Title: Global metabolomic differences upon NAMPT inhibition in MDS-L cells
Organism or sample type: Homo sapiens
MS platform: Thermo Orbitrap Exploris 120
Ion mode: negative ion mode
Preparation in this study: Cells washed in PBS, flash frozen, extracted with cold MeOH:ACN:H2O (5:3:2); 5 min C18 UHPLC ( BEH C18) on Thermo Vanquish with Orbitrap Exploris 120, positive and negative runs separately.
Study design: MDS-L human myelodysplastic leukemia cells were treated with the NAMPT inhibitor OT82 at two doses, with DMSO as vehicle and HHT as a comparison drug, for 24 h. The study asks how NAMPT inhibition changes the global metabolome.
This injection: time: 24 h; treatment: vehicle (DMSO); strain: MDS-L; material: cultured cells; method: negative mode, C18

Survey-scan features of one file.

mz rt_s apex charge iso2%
426.022 33 5.1e5 1 -
305.069 33 2.0e6 2 -
270.932 33 5.2e5 - -
96.960 33 2.6e6 - -
196.895 34 5.3e6 - -
197.895 34 6.3e5 1 -
174.947 34 5.9e5 - -
134.895 34 3.1e6 - -
136.892 34 8.8e5 - -
303.083 35 3.4e6 1 -
191.020 35 2.9e6 - -
320.062 35 2.1e6 1 -
285.073 35 1.2e6 - -
401.060 35 7.4e5 1 -
302.052 35 6.9e5 1 10
611.145 35 1.4e6 1 15
565.048 36 1.3e6 1 -
306.077 36 6.4e5 - -
96.960 36 6.4e6 - -
482.961 36 1.3e6 - -
98.956 36 4.6e5 - -
174.041 36 1.5e7 1 -
133.014 36 1.1e7 - -
194.937 36 2.9e6 - -
402.995 36 1.4e6 - -
168.991 36 8.1e5 - -
606.074 36 8.0e5 1 -
684.831 36 4.7e5 - -
292.923 36 3.0e7 1 3
390.900 36 5.2e6 - -
268.983 36 4.9e6 1 3
488.877 36 1.9e6 - -
586.854 36 1.1e6 - -
184.986 36 1.0e6 - -
244.023 36 8.2e5 - -
447.818 36 6.1e5 - -
289.033 36 4.9e5 - -
319.044 36 4.2e5 - -
259.022 36 4.1e5 - -
442.017 37 5.4e5 - -
195.951 37 4.4e5 - -
521.984 37 5.9e5 - -
134.018 37 5.3e5 - -
158.925 37 3.7e6 - -
196.951 37 2.0e6 - -
178.940 37 1.6e6 - -
475.990 37 1.7e6 1 -
573.966 37 1.3e6 - -
366.960 37 9.1e5 - -
531.919 37 5.0e5 - -
194.946 38 1.3e8 - -
176.936 38 9.2e7 - -
171.006 38 1.4e7 1 1
505.989 38 1.9e6 - -
280.036 38 1.4e6 - -
624.801 38 1.3e6 - -
428.847 38 1.3e6 - -
510.859 38 1.2e6 - -
168.043 38 9.1e5 - -
378.013 38 8.6e5 - -
140.012 38 7.9e5 - -
237.989 38 6.8e5 - -
671.943 38 6.5e5 - -
88.988 38 5.4e5 - -
769.920 38 4.4e5 - -
96.970 38 2.8e8 - -
132.946 38 6.0e7 - -
78.959 38 3.4e7 - -
134.943 38 2.1e7 - -
146.046 38 6.7e6 - -
314.905 38 4.9e6 - -
188.056 38 4.0e6 - -
412.882 38 3.9e6 - -
147.030 38 2.4e6 1 -
98.974 38 2.3e6 - -
330.870 38 8.6e5 - -
218.035 38 8.2e5 - -
117.019 38 8.2e5 - -
206.870 38 7.0e5 - -
145.014 38 4.4e5 - -
129.019 38 4.2e5 - -
188.866 38 4.2e5 - -
154.928 38 2.4e7 - -
216.928 38 1.3e7 - -
163.840 38 1.6e6 - -
165.837 38 1.5e6 - -
250.860 38 6.8e5 - -
167.834 38 4.6e5 - -
212.887 38 1.0e7 - -
156.925 38 7.4e6 - -
214.884 38 7.2e6 - -
136.918 38 1.6e6 - -
472.742 38 1.2e6 - -
530.701 38 8.6e5 - -
162.842 38 7.8e5 - -
412.786 38 6.6e5 - -
270.845 39 4.8e6 - -
272.843 39 4.2e6 - -
330.801 39 3.8e6 - -
328.804 39 3.4e6 - -
388.760 39 2.9e6 - -
586.615 39 2.1e6 - -
236.866 39 2.0e6 - -
386.763 39 1.9e6 - -
332.798 39 1.8e6 - -
390.757 39 1.6e6 - -
274.840 39 1.6e6 - -
646.570 39 1.5e6 - -
642.576 39 1.3e6 1 -
530.653 39 1.0e6 - -
515.644 39 9.5e5 - -
506.674 39 9.5e5 - -
497.680 39 9.1e5 - -
498.678 39 8.5e5 - -
633.558 39 8.2e5 - -
440.720 39 6.7e5 - -
791.465 39 6.6e5 - -
614.595 39 6.1e5 - -
648.567 39 5.7e5 - -
615.594 39 5.6e5 - -
517.641 39 5.6e5 - -
616.592 39 4.8e5 - -
392.753 39 4.5e5 - -
558.634 39 4.2e5 - -
672.554 39 4.1e5 - -
468.700 39 2.5e6 - -
526.659 39 1.8e6 1 107
470.697 39 1.7e6 - -
644.573 39 1.7e6 - -
440.680 39 1.5e6 - -
584.618 39 1.5e6 - -
573.603 39 1.4e6 - -
412.739 39 1.3e6 - -
702.532 39 1.2e6 1 95
603.581 39 1.2e6 1 -
588.612 39 1.1e6 - -
543.625 39 1.1e6 - -
602.582 39 9.0e5 - -
820.446 39 8.9e5 - -
589.570 39 8.6e5 - -
760.491 39 8.5e5 1 94
524.662 39 8.0e5 - -
700.535 39 7.8e5 - -
631.561 39 7.7e5 - -
661.539 39 7.2e5 - -
601.584 39 7.1e5 - -
660.543 39 6.8e5 - -
486.664 39 6.7e5 - -
508.671 39 6.1e5 - -
718.501 39 5.8e5 - -
690.518 39 5.8e5 - -
764.485 39 5.4e5 - -
822.444 39 5.3e5 - -
582.621 39 5.3e5 - -
706.526 39 5.0e5 - -
446.718 39 4.6e5 - -
778.458 39 4.4e5 - -
487.663 39 4.3e5 - -
268.801 39 4.1e7 - -
270.798 39 2.7e7 - -
266.804 39 2.5e7 - -
210.842 39 1.2e7 - -
150.887 39 1.2e7 - -
152.884 39 1.2e7 - -
326.760 39 1.0e7 - -
208.845 39 8.9e6 - -
272.795 39 8.2e6 - -
328.757 39 6.8e6 - -
502.633 39 5.9e6 1 58
212.839 39 5.9e6 - -
560.591 39 5.6e6 - -
324.763 39 5.3e6 - -
562.588 39 4.6e6 - -
444.674 39 4.5e6 - -
384.718 39 4.3e6 - -
500.636 39 4.3e6 - -
386.715 39 4.1e6 - -
442.677 39 4.1e6 - -
154.881 39 3.9e6 - -
330.754 39 3.7e6 - -
284.775 39 3.4e6 - -
558.594 39 3.3e6 - -
446.671 39 3.0e6 - -
794.423 39 2.9e6 - -
796.420 39 2.7e6 - -
564.585 39 2.5e6 - -
286.772 39 2.4e6 - -
792.426 39 2.4e6 - -
618.550 39 2.3e6 - -
410.742 39 2.3e6 - -
352.783 39 2.2e6 - -
620.547 39 2.2e6 - -
506.627 39 2.0e6 - -
294.824 39 2.0e6 - -
382.721 39 2.0e6 - -
798.417 39 1.9e6 - -
388.712 39 1.9e6 - -
292.827 39 1.8e6 - -
350.786 39 1.7e6 - -
622.544 39 1.6e6 - -
